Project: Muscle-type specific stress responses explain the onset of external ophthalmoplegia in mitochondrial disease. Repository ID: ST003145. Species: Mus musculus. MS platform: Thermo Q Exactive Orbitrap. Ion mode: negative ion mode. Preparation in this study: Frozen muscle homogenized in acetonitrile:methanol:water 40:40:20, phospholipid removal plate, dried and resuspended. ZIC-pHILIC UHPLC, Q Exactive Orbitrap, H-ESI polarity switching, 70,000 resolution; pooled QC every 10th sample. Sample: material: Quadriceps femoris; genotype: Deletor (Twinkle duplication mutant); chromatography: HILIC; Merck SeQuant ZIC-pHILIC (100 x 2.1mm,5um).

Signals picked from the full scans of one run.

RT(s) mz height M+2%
561 514.939 9.0e5 -
561 578.940 5.7e5 -
562 377.028 5.4e6 -
562 414.984 2.0e6 -
562 717.109 1.5e6 -
562 239.128 1.5e6 -
562 241.120 1.4e6 -
562 278.074 8.3e5 -
562 755.066 7.3e5 -
562 141.551 6.4e5 -
562 279.069 6.3e5 -
562 478.982 5.0e5 -
562 421.017 4.9e5 -
562 131.046 3.4e5 -
563 341.069 1.3e6 -
563 239.215 5.8e5 -
564 439.028 4.5e6 16
564 248.044 1.6e6 -
564 195.125 1.3e6 -
564 795.276 1.0e6 -
564 555.150 6.7e5 -
564 166.099 6.3e5 -
564 817.066 3.4e5 -
564 129.056 3.3e5 -
564 248.968 2.6e5 -
566 517.193 7.8e6 9
566 277.071 5.9e6 -
566 141.049 4.5e6 -
566 321.061 3.9e6 -
566 617.152 3.0e6 18
566 168.078 2.4e6 -
566 333.038 1.4e6 -
566 757.321 9.1e5 -
566 222.089 5.4e5 -
566 265.094 3.7e5 -
566 59.780 3.2e5 -
567 240.112 3.0e6 -
567 416.981 4.6e5 -
568 59.014 2.9e6 -
568 379.026 7.9e5 -
568 101.061 3.6e5 -
569 359.017 5.4e5 -
569 125.001 4.3e5 -
569 397.159 3.9e5 -
570 118.051 5.4e6 -
570 421.194 7.2e5 -
570 274.177 6.5e5 -
573 181.072 1.2e6 -
573 194.993 7.7e5 -
573 75.009 3.9e5 -
573 188.981 3.1e5 -
574 157.037 2.2e6 -
574 256.993 8.6e5 -
574 355.920 4.0e5 -
575 218.007 1.1e6 -
575 72.009 1.0e6 -
575 438.772 8.6e5 -
575 294.949 8.1e5 -
575 332.905 7.9e5 -
575 174.018 6.9e5 -
575 97.005 5.6e5 -
575 476.728 4.1e5 -
575 493.832 3.8e5 -
575 172.926 3.0e5 -
576 255.963 8.3e5 -
576 376.772 6.1e5 -
576 300.130 5.2e5 -
576 293.919 4.9e5 -
576 195.051 4.5e5 -
576 131.035 4.2e5 -
576 89.028 2.8e5 -
576 337.821 2.6e5 -
577 254.872 1.5e6 -
577 536.730 9.2e5 -
577 498.774 7.0e5 -
577 393.876 5.1e5 -
577 360.862 4.7e5 -
577 156.007 3.9e5 -
577 638.687 2.9e5 -
577 227.202 2.9e5 -
578 436.774 2.6e6 -
578 338.816 1.4e6 -
578 474.730 7.5e5 -
578 455.876 4.5e5 -
578 211.973 4.2e5 -
578 256.236 4.1e5 -
578 337.909 4.1e5 -
580 292.828 1.7e6 -
580 374.774 1.2e6 -
580 300.860 7.6e5 -
580 598.731 4.8e5 -
581 336.818 5.2e6 -
581 398.818 2.1e6 -
581 400.816 6.8e5 -
581 636.688 5.6e5 -
581 538.728 5.0e5 -
581 74.025 4.9e5 -
582 87.045 4.7e5 -
582 294.826 4.0e5 -
584 129.019 3.6e5 -
585 461.832 1.1e6 -
585 298.115 1.0e6 -
585 165.041 9.0e5 -
585 166.054 5.3e5 -
587 361.876 2.7e6 -
587 323.920 1.5e6 -
587 399.832 8.1e5 -
587 317.886 7.6e5 -
587 363.874 5.9e5 -
587 191.020 4.2e5 -
587 103.041 2.9e5 -
588 261.919 3.9e6 -
588 318.096 1.6e6 -
588 424.891 1.5e6 -
588 279.930 6.2e5 -
588 263.917 6.0e5 -
588 101.061 2.8e5 -
589 179.974 7.2e6 -
589 202.990 2.7e6 -
589 386.935 2.2e6 -
589 171.006 1.2e6 -
589 368.924 1.2e6 -
589 549.904 6.3e5 -
589 486.891 4.4e5 -
590 449.949 3.1e6 -
590 205.953 1.4e6 -
590 342.945 1.4e6 -
590 612.921 8.6e5 -
590 451.945 7.8e5 -
590 381.111 7.4e5 -
590 413.989 5.2e5 -
590 181.972 4.6e5 -
591 574.965 1.6e6 -
591 539.003 1.5e6 -
591 699.981 1.5e6 -
591 576.962 6.0e5 -
591 85.030 3.5e5 -
592 79.957 4.9e6 -
592 411.993 2.3e6 -
592 55.452 2.2e5 -
594 124.003 4.4e6 -
594 662.024 2.3e6 -
594 124.002 1.8e6 -
594 787.040 1.3e6 -
594 123.999 9.6e5 -
594 751.081 6.6e5 -
594 545.037 6.4e5 -
594 789.038 5.3e5 -
595 126.012 4.8e6 -
595 537.007 4.6e6 -
595 123.971 3.1e6 -
595 749.086 1.9e6 -
595 668.057 1.8e6 -
595 418.027 1.7e6 -
595 111.948 1.2e6 -
595 793.074 1.1e6 -
595 664.021 9.0e5 -
596 543.041 3.7e6 -
596 374.037 2.6e6 -
596 123.000 1.3e6 -
596 293.012 1.0e6 -
597 624.068 3.1e6 23
598 125.007 6.2e6 -
598 79.957 5.9e6 -
598 83.495 5.3e6 -
598 125.963 3.4e6 -
598 93.973 2.8e6 -
598 755.141 2.1e6 -
598 304.071 2.0e6 -
598 668.080 7.3e5 -
598 128.008 5.3e5 -
598 135.066 4.0e5 -
598 130.051 3.4e5 -
599 630.123 3.6e6 24
599 151.983 1.7e6 -
599 543.062 1.1e6 -
599 250.020 6.5e5 -
599 81.953 5.6e5 -
599 683.668 4.8e5 -
599 101.061 3.8e5 -
600 505.106 6.8e6 15
600 124.045 2.5e6 -
600 123.970 2.4e6 -
600 60.998 2.0e6 -
600 761.195 1.6e6 -
600 346.056 1.5e6 -
600 150.990 1.2e6 -
600 124.022 7.5e5 -
600 471.071 5.5e5 -
600 123.996 5.1e5 -
600 674.135 4.7e5 -
602 60.980 5.1e6 -
602 636.178 4.5e6 -
602 124.003 3.8e6 -
602 124.044 3.0e6 -
602 165.019 1.0e6 -
602 549.116 4.8e5 -
602 56.797 3.1e5 -
603 124.011 4.4e6 109
603 125.005 2.7e6 -
603 380.092 2.0e6 -
603 767.250 1.5e6 -
603 60.022 3.8e5 -
604 255.077 7.0e6 -
604 642.233 1.7e6 -
604 131.059 1.6e6 -
604 295.030 6.4e5 -
604 283.264 5.0e5 -
604 119.035 3.4e5 -
605 61.005 5.6e6 -
605 112.052 5.1e6 -
605 517.216 2.8e6 -
605 773.305 1.6e6 -
605 680.190 6.2e5 -
605 89.047 3.4e5 -
606 130.068 8.2e5 -
606 220.094 4.1e5 -
606 424.103 3.1e5 -
607 392.201 7.0e6 -
607 131.066 5.7e6 -
607 779.360 2.3e6 -
607 648.287 2.0e6 -
607 654.342 1.8e6 -
607 785.413 6.9e5 -
607 430.158 6.7e5 -
607 60.968 4.5e5 -
609 293.033 5.0e6 -
609 310.126 2.7e6 -
609 523.271 1.8e6 -
609 555.173 8.8e5 -
609 561.227 8.0e5 -
609 686.245 7.2e5 -
609 316.034 3.4e5 -
610 175.025 6.9e6 -
610 299.088 6.8e6 -
610 112.052 6.1e6 -
610 179.056 7.3e5 -
610 270.077 5.3e5 -
610 85.030 3.2e5 -
611 168.018 5.2e6 -
611 230.019 2.5e6 -
611 407.201 1.1e6 -
611 174.017 1.0e6 -
611 568.217 7.5e5 -
611 101.025 6.6e5 -
611 71.014 6.3e5 -
611 60.955 4.7e5 -
611 103.041 2.9e5 -
612 276.132 1.7e6 -
612 129.020 3.6e5 -
613 314.088 3.5e6 -
613 431.092 2.0e6 -
613 325.126 1.5e6 -
613 308.033 1.3e6 -
613 469.048 5.2e5 -
613 291.131 4.2e5 -
613 170.016 3.6e5 -
614 183.018 5.2e6 -
614 152.535 3.2e6 -
614 127.051 3.1e6 -
614 245.018 2.2e6 -
614 128.036 1.4e6 -
614 145.056 1.0e6 -
614 108.013 5.9e5 -
614 227.202 2.3e5 -
616 329.087 1.6e6 -
616 146.059 8.5e5 -
616 613.163 4.5e5 -
616 74.025 3.9e5 -
616 126.031 2.4e5 -
617 131.046 7.5e6 -
617 344.033 4.0e6 12
617 282.974 4.8e5 -
617 272.089 4.7e5 -
617 238.984 4.4e5 -
617 113.036 3.4e5 -
617 135.066 3.1e5 -
618 116.960 5.1e6 -
618 160.950 2.7e6 -
618 195.051 8.9e5 -
618 103.015 7.8e5 -
618 231.003 5.0e5 -
618 184.021 3.7e5 -
619 139.976 3.9e6 -
619 255.110 7.7e5 -
619 72.970 6.3e5 -
619 263.009 5.9e5 -
619 169.002 5.7e5 -
619 324.094 4.9e5 -
619 239.115 3.7e5 -
619 145.051 3.4e5 -
620 131.046 7.4e6 -
620 188.057 6.1e5 -
620 236.861 4.2e5 -
620 154.916 3.8e5 -
621 95.986 2.4e6 -
621 161.046 1.2e6 -
621 198.906 8.6e5 -
621 141.974 4.4e5 -
623 166.055 3.5e5 -
624 96.970 8.1e5 -
624 59.997 4.6e5 -
624 143.108 3.7e5 -
625 110.986 1.4e6 -
625 60.942 9.5e5 -
625 78.959 6.3e5 -
626 263.055 4.9e6 -
626 184.002 1.8e6 -
626 102.057 5.0e5 -
627 350.115 9.0e5 -
627 410.109 6.7e5 -
628 181.110 1.7e6 -
628 128.036 1.6e6 -
628 372.153 1.1e6 -
628 325.056 8.3e5 -
628 244.059 6.4e5 -
628 337.092 3.5e5 -
629 226.097 2.6e6 -
629 489.162 2.1e6 -
629 154.062 2.0e6 -
629 264.059 4.6e5 -
629 62.013 4.0e5 -
629 110.072 3.5e5 -
631 61.998 1.9e6 -
631 247.081 3.1e5 -
631 265.310 2.4e5 -
632 214.049 2.2e6 -
632 225.012 5.1e5 -
632 56.276 2.2e5 -
633 59.014 2.9e6 -
633 103.041 3.3e5 -
636 160.062 5.6e5 -
639 104.036 7.3e6 -
639 61.006 6.8e6 -
639 72.009 4.5e5 -
641 130.051 7.2e5 -
642 145.015 3.0e5 -
643 169.986 6.7e5 -
643 60.022 3.8e5 -
645 191.020 2.3e6 -
645 487.101 2.0e6 -
645 94.981 1.5e6 -
645 61.988 1.5e6 -
645 131.035 1.3e6 -
645 209.031 8.9e5 -
645 474.147 6.4e5 -
645 115.004 4.1e5 -
645 428.027 2.6e5 -
647 162.957 2.9e6 -
647 216.099 1.0e6 -
647 222.924 5.5e5 -
647 158.952 4.9e5 -
647 114.056 3.4e5 -
648 423.092 1.3e6 -
648 256.071 7.9e5 -
648 488.104 4.3e5 -
648 143.108 3.0e5 -
649 174.089 7.7e6 -
649 162.957 4.5e6 -
649 131.083 3.2e6 -
649 171.007 2.1e6 -
649 224.024 5.9e5 -
650 78.959 1.3e6 -
652 61.012 7.1e5 -
652 310.994 4.4e5 -
653 60.981 5.2e6 -
653 300.050 7.1e5 -
654 323.029 5.3e6 -
654 405.011 9.6e5 -
654 268.086 3.2e5 -
655 211.002 4.6e5 -
656 313.045 1.5e6 -
656 606.075 8.0e5 -
656 101.025 6.7e5 -
657 161.046 3.0e6 -
657 341.110 2.9e6 -
657 166.029 1.3e6 -
657 179.056 1.1e6 -
657 166.055 6.8e5 -
657 134.047 6.1e5 -
657 74.994 5.2e5 -
657 115.040 2.6e5 -
657 571.130 2.5e5 -
659 281.088 3.2e5 -
661 61.006 6.6e6 -
661 221.067 7.7e5 -
663 60.980 3.7e6 -
663 129.020 1.4e6 -
664 117.020 5.2e6 -
664 60.997 2.3e6 -
664 148.034 9.2e5 -
664 689.160 5.2e5 -
664 101.061 2.9e5 -
666 426.023 1.3e6 -
666 78.959 1.2e6 -
666 73.030 7.2e5 -
666 61.019 4.8e5 -
667 60.998 2.3e6 -
667 384.996 5.3e5 -
667 256.236 3.8e5 -
